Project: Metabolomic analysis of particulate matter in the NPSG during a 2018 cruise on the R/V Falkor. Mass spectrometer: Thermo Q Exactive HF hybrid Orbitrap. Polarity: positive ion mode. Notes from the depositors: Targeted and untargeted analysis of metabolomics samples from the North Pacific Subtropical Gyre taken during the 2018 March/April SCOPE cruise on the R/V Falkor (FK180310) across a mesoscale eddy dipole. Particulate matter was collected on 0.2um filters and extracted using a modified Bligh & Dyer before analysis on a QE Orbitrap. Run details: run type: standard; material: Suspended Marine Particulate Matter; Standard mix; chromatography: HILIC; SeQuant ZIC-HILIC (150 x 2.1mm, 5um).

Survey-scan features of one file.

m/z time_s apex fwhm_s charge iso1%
336.326 720 4.3e4 24 - -
171.959 722 4.8e4 40 - -
135.117 722 4.1e4 11 - -
504.913 722 3.6e4 6 - -
192.138 723 4.3e4 6 - -
131.070 723 4.1e4 33 - -
169.134 723 3.9e4 35 - -
148.097 723 3.8e4 10 - -
256.264 723 3.7e4 5 - -
121.065 723 3.7e4 22 - -
191.957 723 3.5e4 5 - -
83.039 724 5.4e4 62 - -
260.149 724 5.4e4 177 - -
151.098 724 4.6e4 44 - -
283.154 724 4.3e4 27 - -
102.128 724 3.6e4 10 - -
237.149 725 4.1e4 15 - -
139.087 726 3.7e4 28 - -
135.081 726 3.4e4 11 - -
225.038 727 4.7e4 9 - -
60.058 727 3.9e4 15 - -
123.141 727 3.5e4 35 - -
276.181 728 5.2e4 45 - -
163.075 728 4.6e4 30 - -
166.082 728 3.9e4 10 - -
232.119 728 3.6e4 11 - -
582.048 728 1.4e5 11 1 30
350.217 728 5.0e4 19 - -
101.108 729 3.8e4 22 - -
133.101 729 3.7e4 19 - -
410.008 731 5.3e4 9 - -
288.180 731 5.1e4 83 - -
323.004 731 4.4e4 9 - -
346.011 731 4.3e4 9 - -
227.305 731 4.2e4 15 - -
492.976 731 4.2e4 12 - -
151.075 731 4.1e4 63 - -
328.000 732 1.8e5 14 - -
390.996 732 9.9e4 15 - -
280.001 732 7.1e4 21 - -
136.025 732 6.9e4 11 - -
329.001 732 6.7e4 13 - -
447.022 732 5.3e4 6 - -
337.004 732 5.3e4 12 - -
538.965 732 5.1e4 14 - -
411.004 732 4.8e4 12 - -
264.144 732 4.4e4 133 - -
442.869 732 4.3e4 7 - -
152.047 732 3.7e4 8 - -
384.026 733 1.2e5 6 1 37
323.025 733 1.1e5 12 - -
259.030 733 1.0e5 8 - -
218.077 733 9.7e4 7 - -
409.006 733 8.9e4 14 - -
284.010 733 6.8e4 15 - -
324.024 733 5.8e4 9 - -
248.070 733 4.3e4 5 - -
128.071 733 3.9e4 24 - -
284.295 733 3.4e4 5 - -
241.067 734 1.3e5 11 - -
154.035 734 9.7e4 9 - -
369.026 734 7.1e4 9 - -
399.026 734 5.9e4 6 - -
262.002 734 5.6e4 10 - -
338.004 734 5.2e4 8 - -
365.017 734 3.6e4 7 - -
202.038 735 1.0e5 11 - -
363.052 735 9.1e4 7 - -
264.083 735 5.2e4 8 - -
269.138 735 4.3e4 28 - -
88.051 735 4.0e4 15 - -
152.128 735 3.8e4 10 - -
329.998 736 5.2e4 12 - -
74.033 736 4.8e4 29 - -
95.049 737 6.9e4 146 - -
149.096 737 3.9e4 16 - -
108.056 737 3.5e4 17 - -
124.006 738 1.4e5 10 - -
135.081 738 5.2e4 26 - -
537.968 738 4.4e4 13 - -
285.030 738 4.0e4 25 - -
211.097 738 3.5e4 16 - -
151.148 738 3.4e4 11 - -
274.034 740 1.5e5 13 - -
233.008 740 8.5e4 13 - -
314.014 740 5.2e4 9 - -
96.081 740 3.8e4 10 - -
152.047 740 3.6e4 17 - -
145.979 740 3.6e4 15 - -
72.045 740 3.4e4 24 - -
625.115 741 1.3e5 8 - -
277.043 741 7.4e4 18 - -
536.966 741 6.8e4 17 - -
102.128 741 4.0e4 12 - -
255.123 741 3.5e4 8 - -
138.055 742 9.9e4 13 - -
236.017 742 8.1e4 13 - -
140.011 742 5.5e4 11 - -
396.005 742 3.7e4 5 - -
173.021 743 1.7e5 18 - -
